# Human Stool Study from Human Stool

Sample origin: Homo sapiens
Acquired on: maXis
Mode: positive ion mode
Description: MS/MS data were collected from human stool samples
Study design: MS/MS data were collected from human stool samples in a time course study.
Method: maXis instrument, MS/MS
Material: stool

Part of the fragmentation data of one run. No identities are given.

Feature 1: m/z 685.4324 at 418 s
{"x": [685.438, 351.250, 389.167, 191.111, 325.094, 536.826, 315.193, 505.125, 300.290, 518.186, 607.446, 683.451, 327.208, 521.172, 402.920, 573.293, 182.894, 339.086, 604.842, 243.237, 324.245, 529.007],
 "I": [100, 19, 15, 14, 14, 14, 12, 12, 12, 12, 12, 12, 12, 12, 11, 11, 11, 11, 11, 11, 11, 11]}

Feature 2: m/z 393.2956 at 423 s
{"x": [149.023, 150.026, 331.175, 313.165, 158.994, 189.003, 199.003, 162.987, 143.001, 153.002, 393.290, 130.998, 134.096, 174.995, 167.032, 170.996, 199.024, 181.046, 303.000, 355.390, 193.149, 243.088],
 "I": [100, 32, 20, 20, 17, 16, 15, 14, 13, 13, 13, 13, 13, 12, 12, 11, 10, 10, 9, 9, 9, 9]}

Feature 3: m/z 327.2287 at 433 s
{"x": [327.228, 233.899, 238.881, 115.964, 192.873, 220.870, 210.884, 215.889, 116.972, 261.898, 285.278, 203.861, 251.912, 232.856, 243.883, 228.893, 117.963, 95.088, 216.895, 141.864, 242.893, 230.870],
 "I": [100, 42, 32, 23, 22, 21, 19, 16, 16, 16, 16, 16, 15, 15, 15, 13, 11, 10, 10, 10, 10, 10]}

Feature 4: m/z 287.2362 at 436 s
{"x": [230.891, 210.883, 287.233, 228.894, 220.866, 217.883, 212.877, 215.890, 232.867, 233.900, 251.913, 116.971, 238.881, 202.866, 192.872, 222.867, 246.901, 193.873, 269.232, 253.907, 133.102, 173.135],
 "I": [100, 100, 78, 67, 62, 56, 55, 48, 48, 47, 42, 42, 40, 39, 37, 35, 35, 33, 33, 33, 31, 30]}

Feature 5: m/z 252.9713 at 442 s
{"x": [115.965, 117.960, 119.957, 189.873, 133.975, 97.951, 209.928, 190.879, 109.103, 125.963, 211.153, 174.989, 128.062, 142.080, 193.993, 208.906, 113.058, 117.144, 196.069, 207.887, 126.989, 212.237],
 "I": [100, 80, 21, 20, 18, 17, 16, 14, 13, 13, 12, 12, 12, 12, 12, 12, 11, 11, 11, 11, 11, 11]}

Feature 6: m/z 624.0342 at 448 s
{"x": [622.028, 540.006, 477.989, 558.015, 393.971, 455.987, 624.030, 413.975, 331.951, 475.992, 541.009, 204.977],
 "I": [100, 14, 6, 6, 5, 4, 3, 3, 3, 3, 2, 2]}

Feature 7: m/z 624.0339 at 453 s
{"x": [622.028, 540.005, 477.989, 455.986, 475.990, 558.014, 624.030, 331.952, 393.969, 415.976, 413.975, 541.007],
 "I": [100, 15, 6, 5, 5, 5, 3, 3, 3, 3, 3, 2]}

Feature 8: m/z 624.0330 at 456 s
{"x": [622.029, 540.005, 477.989, 558.015, 475.991, 393.969, 331.954, 455.993, 415.972, 541.007],
 "I": [100, 12, 7, 4, 4, 3, 2, 2, 2, 2]}

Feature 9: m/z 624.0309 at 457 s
{"x": [622.028, 540.004, 477.990, 393.968, 558.016, 475.992, 413.974, 415.974, 455.986, 351.961, 624.031, 331.955, 559.015, 395.964],
 "I": [100, 20, 7, 5, 5, 5, 4, 4, 4, 3, 3, 3, 2, 2]}

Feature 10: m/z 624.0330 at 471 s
{"x": [622.029, 540.004, 475.994, 477.991, 558.016, 393.969, 455.987, 541.006, 413.974, 331.954],
 "I": [100, 13, 5, 5, 5, 3, 3, 3, 2, 2]}

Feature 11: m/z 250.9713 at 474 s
{"x": [115.960, 113.963, 133.970, 114.961, 204.935, 117.960, 185.148, 146.981, 97.996, 116.004, 116.982, 231.133, 206.891, 165.002, 190.874, 208.909, 132.907, 232.923, 174.010, 205.023, 117.998, 152.952],
 "I": [100, 27, 26, 9, 9, 7, 7, 6, 6, 6, 6, 6, 6, 6, 6, 6, 6, 6, 6, 6, 5, 5]}

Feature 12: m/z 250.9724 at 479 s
{"x": [115.960, 133.971, 116.967, 227.956, 119.955, 113.965, 143.005, 207.103, 98.972, 149.944, 99.922, 209.890, 111.970, 96.083, 190.869, 203.030, 97.991, 224.837, 114.946, 117.999, 162.968, 99.872],
 "I": [100, 57, 11, 9, 8, 8, 8, 8, 7, 7, 7, 7, 7, 6, 6, 6, 6, 6, 6, 6, 6, 6]}
